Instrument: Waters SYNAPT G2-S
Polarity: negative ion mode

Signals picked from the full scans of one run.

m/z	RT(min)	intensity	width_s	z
367.175	7.05	6.0e2	17	-
399.183	7.05	5.6e2	24	-
695.360	7.05	3.7e2	20	-
549.193	7.13	1.1e3	32	-
443.263	7.13	6.9e2	20	-
433.242	7.13	6.6e2	17	-
457.242	7.13	6.6e2	37	-
405.262	7.13	6.5e2	32	-
410.199	7.13	5.5e2	20	-
313.200	7.13	4.6e2	24	-
429.248	7.13	4.2e2	42	-
393.227	7.13	2.5e2	45	-
369.227	7.19	8.3e2	57	-
429.214	7.19	7.2e2	12	-
304.158	7.19	5.3e2	25	-
403.232	7.19	4.3e2	24	-
501.305	7.19	4.1e2	20	-
455.264	7.19	3.9e2	57	-
503.320	7.19	3.9e2	40	-
540.288	7.19	3.6e2	24	-
289.885	7.19	3.2e2	60	-
491.224	7.25	8.3e2	45	-
469.241	7.25	6.4e2	28	-
496.263	7.25	5.5e2	33	-
225.061	7.25	5.5e2	20	-
467.228	7.33	8.2e2	17	-
337.162	7.33	8.0e2	12	-
239.084	7.33	3.8e2	52	-
151.923	7.33	3.7e2	32	-
351.162	7.33	3.6e2	32	-
445.278	7.33	3.4e2	20	-
307.153	7.38	6.3e2	24	-
457.280	7.38	3.5e2	28	-
154.947	7.38	3.4e2	63	-
393.191	7.46	1.0e3	23	-
471.258	7.46	8.6e2	20	-
489.211	7.46	6.7e2	37	1
459.258	7.46	4.5e2	57	-
267.160	7.46	3.9e2	35	-
209.155	7.52	7.5e2	20	-
242.943	7.52	3.6e2	60	-
483.294	7.52	2.5e2	41	-
447.258	7.60	9.0e2	35	-
361.222	7.60	6.7e2	16	-
337.203	7.60	3.7e2	68	-
471.295	7.60	3.6e2	36	-
513.304	7.60	2.5e2	36	-
361.162	7.66	1.1e3	32	-
221.154	7.66	9.9e2	28	-
397.185	7.66	9.5e2	20	-
257.175	7.66	9.2e2	20	-
393.171	7.66	8.0e2	33	-
473.273	7.66	7.7e2	20	-
469.279	7.66	5.5e2	32	-
481.280	7.66	4.2e2	40	-
212.002	7.66	2.8e2	93	-
134.061	7.66	2.2e2	89	-
200.880	7.66	2.2e2	28	-
600.227	7.66	1.9e2	36	-
379.212	7.79	2.6e2	20	-
168.989	7.79	1.5e2	48	-
441.250	7.85	8.8e2	16	-
478.846	7.85	2.1e2	88	-
199.853	7.85	1.6e2	28	-
271.191	7.93	7.4e2	28	-
332.924	7.93	1.9e2	53	-
275.885	7.93	1.3e2	36	-
485.277	8.07	7.8e2	12	-
150.916	8.07	4.6e2	76	-
174.864	8.07	3.7e2	71	-
192.929	8.12	5.8e2	112	-
307.191	8.12	3.2e2	56	-
231.931	8.12	3.1e2	64	-
598.854	8.12	1.1e2	40	-
146.939	8.18	6.2e2	149	-
529.303	8.18	5.1e2	15	-
335.224	8.18	2.1e2	33	-
468.898	8.18	2.0e2	44	-
269.131	8.26	4.4e2	16	-
395.247	8.26	3.8e2	20	-
146.923	8.26	3.4e2	104	-
157.931	8.26	2.8e2	40	-
148.900	8.26	1.9e2	59	-
243.196	8.32	9.1e2	28	-
311.222	8.32	4.4e2	23	-
698.366	8.32	2.6e2	44	-
184.915	8.32	2.1e2	71	-
241.182	8.40	3.7e2	44	-
100.926	8.40	3.5e2	152	-
277.144	8.45	7.5e2	23	-
194.925	8.45	3.1e2	48	-
271.227	8.53	1.1e3	25	-
251.131	8.53	6.9e2	25	-
473.281	8.53	6.4e2	36	1
452.923	8.53	5.9e2	64	-
349.203	8.53	2.7e2	31	-
331.174	8.53	1.9e2	28	-
238.836	8.53	1.7e2	51	-
311.168	8.59	9.7e2	96	-
309.173	8.59	7.0e2	85	-
101.941	8.59	1.9e2	36	-
113.989	8.59	1.4e2	56	-
309.172	8.65	5.3e2	28	-
279.160	8.65	3.1e2	73	-
104.954	8.65	1.5e2	53	-
313.238	8.73	5.9e2	53	-
315.252	8.79	1.1e3	16	-
343.247	8.79	8.3e2	35	-
243.195	8.79	6.4e2	33	-
365.233	8.79	4.1e2	63	-
257.211	8.92	7.1e2	20	-
330.899	8.92	4.9e2	25	-
159.893	8.92	2.0e2	28	-
255.196	9.06	4.2e2	36	-
312.171	9.06	3.1e2	64	-
281.211	9.06	1.7e2	25	-
283.228	9.12	6.5e2	56	-
328.903	9.12	5.4e2	68	-
400.909	9.12	4.2e2	20	-
407.188	9.20	3.7e2	45	-
464.877	9.20	3.1e2	60	-
194.924	9.20	1.6e2	23	-
177.903	9.25	5.3e2	45	-
442.892	9.25	3.9e2	41	-
353.197	9.25	3.3e2	105	-
250.841	9.25	2.9e2	77	-
260.917	9.25	2.9e2	81	-
398.886	9.25	2.8e2	89	-
269.211	9.33	7.5e2	56	-
195.906	9.33	4.4e2	193	-
285.243	9.33	3.0e2	28	-
716.752	9.33	1.8e2	57	-
396.890	9.39	8.8e2	80	-
258.915	9.39	6.2e2	61	-
240.910	9.39	3.7e2	28	-
180.900	9.39	2.5e2	60	-
187.942	9.39	2.5e2	81	-
326.902	9.47	8.3e2	32	-
546.833	9.47	6.0e2	57	-
104.954	9.47	5.4e2	105	-
614.822	9.47	4.4e2	52	-
187.098	9.47	4.3e2	56	-
176.895	9.47	3.5e2	88	-
834.760	9.47	3.3e2	60	-
836.692	9.47	2.5e2	80	-
794.696	9.47	2.5e2	41	-
121.029	9.47	1.9e2	76	-
820.705	9.47	1.6e2	20	-
190.928	9.53	1.1e3	57	-
394.889	9.53	1.0e3	77	-
114.934	9.53	9.4e2	40	-
199.851	9.53	6.6e2	32	-
782.741	9.53	6.5e2	44	-
256.845	9.53	6.4e2	45	-
102.949	9.53	4.4e2	60	-
272.883	9.53	4.1e2	48	-
682.806	9.53	3.6e2	77	-
165.979	9.53	3.4e2	48	-
316.874	9.53	3.4e2	68	-
596.837	9.53	2.8e2	164	-
772.781	9.53	2.8e2	24	-
784.736	9.53	2.7e2	28	-
824.722	9.53	2.6e2	61	-
836.647	9.53	1.9e2	25	-
598.848	9.53	1.8e2	52	-
216.854	9.59	1.0e3	33	-
630.794	9.59	8.1e2	45	-
442.893	9.59	5.8e2	76	-
327.254	9.59	5.6e2	15	-
154.947	9.59	5.0e2	35	-
814.689	9.59	4.6e2	57	-
184.916	9.59	3.7e2	65	-
196.025	9.59	3.6e2	60	-
250.966	9.59	3.4e2	57	-
840.701	9.59	3.2e2	76	-
814.781	9.59	3.1e2	20	-
700.785	9.59	3.0e2	57	-
750.795	9.59	3.0e2	48	-
374.808	9.59	2.9e2	89	-
341.192	9.59	2.9e2	65	-
530.863	9.59	2.8e2	60	-
194.045	9.59	2.7e2	32	-
816.769	9.59	2.2e2	60	-
484.794	9.59	1.9e2	57	-
632.797	9.59	1.8e2	45	-
606.866	9.59	1.8e2	60	-
400.835	9.59	1.6e2	45	-
410.860	9.67	1.0e3	57	-
377.271	9.67	9.5e2	53	1
494.819	9.67	7.8e2	61	-
118.927	9.67	6.6e2	113	-
698.780	9.67	5.9e2	48	-
766.767	9.67	5.4e2	44	-
294.830	9.67	4.6e2	80	-
730.814	9.67	4.5e2	44	-
578.866	9.67	3.3e2	57	-
537.885	9.67	3.0e2	48	-
300.811	9.67	2.6e2	52	-
303.200	9.67	2.5e2	37	-
348.816	9.67	2.5e2	65	-
